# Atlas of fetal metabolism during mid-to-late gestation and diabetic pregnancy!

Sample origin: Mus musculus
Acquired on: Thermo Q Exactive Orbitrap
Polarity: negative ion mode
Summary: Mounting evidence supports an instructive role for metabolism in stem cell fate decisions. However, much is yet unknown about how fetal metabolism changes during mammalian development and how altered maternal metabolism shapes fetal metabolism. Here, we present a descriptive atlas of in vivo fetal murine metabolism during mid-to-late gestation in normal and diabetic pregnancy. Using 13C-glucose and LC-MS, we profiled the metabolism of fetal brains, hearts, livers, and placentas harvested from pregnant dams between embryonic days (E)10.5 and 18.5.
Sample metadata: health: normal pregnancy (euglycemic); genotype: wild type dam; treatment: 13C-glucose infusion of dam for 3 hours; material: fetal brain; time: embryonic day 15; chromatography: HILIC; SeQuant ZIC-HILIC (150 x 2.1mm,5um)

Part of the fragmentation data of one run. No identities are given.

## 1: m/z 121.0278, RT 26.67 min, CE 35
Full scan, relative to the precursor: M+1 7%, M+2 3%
58.988	7
79.956	9
93.033	17
94.991	20
121.028	100

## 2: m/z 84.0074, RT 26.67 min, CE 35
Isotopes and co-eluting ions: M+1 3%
51.575	82
55.496	82
69.070	85
76.449	88
80.648	100

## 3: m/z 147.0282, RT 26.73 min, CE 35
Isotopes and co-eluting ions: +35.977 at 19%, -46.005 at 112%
68.083	35
147.028	100

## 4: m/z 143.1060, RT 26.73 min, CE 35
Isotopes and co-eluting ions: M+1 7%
73.028	7
78.999	12
99.043	20
99.080	8
123.167	5
143.106	100

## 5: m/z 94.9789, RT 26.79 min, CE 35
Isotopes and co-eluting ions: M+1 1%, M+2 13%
76.968	100
94.979	84

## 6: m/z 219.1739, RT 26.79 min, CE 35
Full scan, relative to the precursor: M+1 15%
219.079	1
219.114	1
219.174	100
219.257	1

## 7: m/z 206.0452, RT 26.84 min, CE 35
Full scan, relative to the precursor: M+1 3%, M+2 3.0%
79.956	7
166.053	100

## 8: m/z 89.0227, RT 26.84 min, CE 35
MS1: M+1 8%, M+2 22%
59.012	4
68.075	4
73.010	4
89.023	100

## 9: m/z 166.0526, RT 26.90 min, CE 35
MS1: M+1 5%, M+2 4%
68.994	8
79.956	38
80.963	3
122.966	1
166.053	100

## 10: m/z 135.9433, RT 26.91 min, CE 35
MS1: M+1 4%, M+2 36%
78.958	2
109.940	100
135.943	78

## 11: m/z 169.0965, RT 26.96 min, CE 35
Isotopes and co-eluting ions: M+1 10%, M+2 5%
68.013	2
71.012	5
81.952	2
125.095	3
142.122	2
169.097	100

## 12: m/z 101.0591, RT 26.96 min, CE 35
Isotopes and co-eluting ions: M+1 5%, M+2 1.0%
56.994	98
57.033	2
60.992	58
61.987	3
73.028	4
99.041	7
101.059	100

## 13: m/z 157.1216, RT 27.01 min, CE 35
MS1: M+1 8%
66.938	2
89.055	2
90.969	7
99.067	2
113.059	9
149.160	3
157.122	100

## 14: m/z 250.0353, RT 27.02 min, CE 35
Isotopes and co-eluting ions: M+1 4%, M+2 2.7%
79.956	4
166.053	100

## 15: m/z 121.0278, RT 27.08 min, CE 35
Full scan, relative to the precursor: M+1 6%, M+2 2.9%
52.893	6
58.934	6
79.955	11
93.033	14
94.991	10
121.028	100

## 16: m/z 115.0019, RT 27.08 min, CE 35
60.992	100
71.049	8
72.968	41
73.028	62

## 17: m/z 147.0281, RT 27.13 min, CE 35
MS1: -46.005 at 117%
78.086	48
79.097	62
114.098	55
123.070	60
147.028	100

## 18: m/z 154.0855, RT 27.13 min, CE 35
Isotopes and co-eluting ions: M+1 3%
79.891	5
85.003	9
110.060	9
127.025	24
127.075	9
154.086	100

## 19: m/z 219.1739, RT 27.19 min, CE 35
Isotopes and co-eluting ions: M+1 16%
219.096	1
219.115	1
219.174	100
219.263	1

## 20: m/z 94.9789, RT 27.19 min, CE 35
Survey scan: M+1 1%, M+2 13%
76.968	100
94.979	84

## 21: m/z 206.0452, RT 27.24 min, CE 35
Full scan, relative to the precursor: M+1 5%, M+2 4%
79.955	7
166.053	100

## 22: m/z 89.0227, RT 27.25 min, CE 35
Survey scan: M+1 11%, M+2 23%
71.012	5
73.010	8
77.035	5
89.023	100

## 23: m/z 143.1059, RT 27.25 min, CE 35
78.998	11
99.044	23
99.925	8
143.106	100

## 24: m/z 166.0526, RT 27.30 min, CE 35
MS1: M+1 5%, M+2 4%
68.994	6
79.956	35
80.964	3
122.965	1
140.976	1
166.053	100

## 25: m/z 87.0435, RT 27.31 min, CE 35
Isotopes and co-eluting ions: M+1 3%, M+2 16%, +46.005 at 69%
65.850	4
67.771	5
69.702	4
70.272	4
75.446	4
87.043	100

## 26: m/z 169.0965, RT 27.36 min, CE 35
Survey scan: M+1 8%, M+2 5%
71.012	8
125.096	5
169.097	100

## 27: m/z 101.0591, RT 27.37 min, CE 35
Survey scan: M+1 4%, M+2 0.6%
56.994	100
60.992	52
61.987	4
73.028	3
99.041	5
101.059	90

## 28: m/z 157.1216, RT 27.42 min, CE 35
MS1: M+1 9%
90.970	10
97.064	3
107.861	3
113.059	18
157.122	100

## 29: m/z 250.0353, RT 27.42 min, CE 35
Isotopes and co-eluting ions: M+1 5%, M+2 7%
79.956	3
166.053	100

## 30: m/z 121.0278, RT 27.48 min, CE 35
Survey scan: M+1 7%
79.956	13
87.100	10
93.033	17
94.991	19
121.028	100
